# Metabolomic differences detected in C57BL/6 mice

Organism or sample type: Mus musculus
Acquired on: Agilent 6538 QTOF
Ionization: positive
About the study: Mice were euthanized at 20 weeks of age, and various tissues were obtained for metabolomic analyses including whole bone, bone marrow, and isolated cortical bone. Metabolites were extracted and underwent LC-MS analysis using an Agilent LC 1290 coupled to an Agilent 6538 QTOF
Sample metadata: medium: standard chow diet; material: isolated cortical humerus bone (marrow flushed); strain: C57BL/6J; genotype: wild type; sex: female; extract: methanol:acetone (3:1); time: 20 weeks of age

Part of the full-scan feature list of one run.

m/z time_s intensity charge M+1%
1022.726 258 2.4e3 1 96
310.910 258 2.2e3 - -
1174.682 258 2.0e3 - -
922.790 258 2.0e3 - -
877.737 258 1.9e3 - -
991.775 258 1.8e3 - -
1200.687 258 1.7e3 - -
1048.737 258 1.7e3 - -
1184.711 258 1.6e3 - -
898.785 258 1.3e3 - -
654.379 259 7.1e3 2 68
708.800 259 6.1e3 1 42
436.856 259 6.1e3 - -
556.856 259 5.6e3 - -
692.827 259 5.5e3 - -
362.924 259 5.3e3 - -
802.797 259 4.4e3 1 69
996.725 259 2.8e3 1 73
1012.701 259 2.7e3 - -
1064.712 259 2.6e3 1 60
472.898 259 2.5e3 - -
971.725 259 2.3e3 1 84
863.416 259 2.2e3 - -
1116.723 259 2.0e3 - -
567.882 259 1.8e3 - -
1124.665 259 1.7e3 - -
362.685 261 7.9e3 2 43
734.802 261 4.9e3 1 42
514.872 261 4.4e3 1 41
802.788 261 4.2e3 1 71
163.130 261 2.8e3 - -
871.781 261 2.5e3 - -
955.748 261 2.4e3 - -
1106.701 261 2.4e3 1 92
742.752 261 2.3e3 - -
443.203 261 2.3e3 - -
144.977 261 2.2e3 - -
1040.707 261 2.2e3 - -
923.787 261 2.2e3 - -
463.866 261 2.1e3 - -
1158.708 261 2.1e3 1 68
929.746 261 2.1e3 - -
1190.653 261 2.1e3 1 75
1242.664 261 2.0e3 1 71
133.956 261 1.9e3 - -
824.712 261 1.9e3 - -
1202.688 261 1.8e3 - -
1232.634 261 1.7e3 - -
949.789 261 1.7e3 - -
1050.737 261 1.6e3 - -
1056.695 261 1.6e3 - -
464.855 261 1.6e3 - -
1285.642 261 1.5e3 1 94
1226.690 261 1.5e3 - -
1234.643 261 1.4e3 - -
1044.660 261 1.3e3 - -
370.175 262 6.9e3 - -
504.843 262 4.2e3 - -
718.826 262 4.2e3 1 60
208.147 262 3.9e3 - -
786.816 262 3.6e3 - -
244.921 262 3.3e3 - -
944.714 262 3.2e3 - -
588.807 262 3.2e3 - -
698.771 262 3.0e3 - -
702.859 262 2.6e3 - -
673.908 262 2.6e3 - -
785.344 262 2.6e3 - -
1148.673 262 2.5e3 1 72
1132.701 262 2.3e3 1 70
642.812 262 2.2e3 - -
782.734 262 2.1e3 - -
752.785 262 2.0e3 - -
735.802 262 2.0e3 - -
1166.655 262 1.7e3 - -
914.761 262 1.7e3 - -
999.709 262 1.6e3 - -
396.869 262 1.5e3 - -
160.132 263 7.6e3 - -
724.459 263 7.2e3 1 36
696.429 263 5.7e3 - -
666.822 263 4.7e3 1 44
682.794 263 4.2e3 - -
144.137 263 4.0e3 - -
886.757 263 4.0e3 1 53
860.753 263 3.9e3 - -
588.799 263 3.9e3 - -
818.770 263 3.8e3 1 66
171.182 263 3.8e3 - -
970.722 263 3.0e3 - -
876.725 263 2.9e3 - -
237.966 263 2.9e3 - -
740.744 263 2.7e3 - -
541.866 263 2.7e3 - -
1090.716 263 2.6e3 1 72
672.762 263 2.5e3 - -
259.909 263 2.4e3 - -
1106.686 263 2.4e3 1 91
473.874 263 2.2e3 - -
1175.682 263 2.0e3 1 78
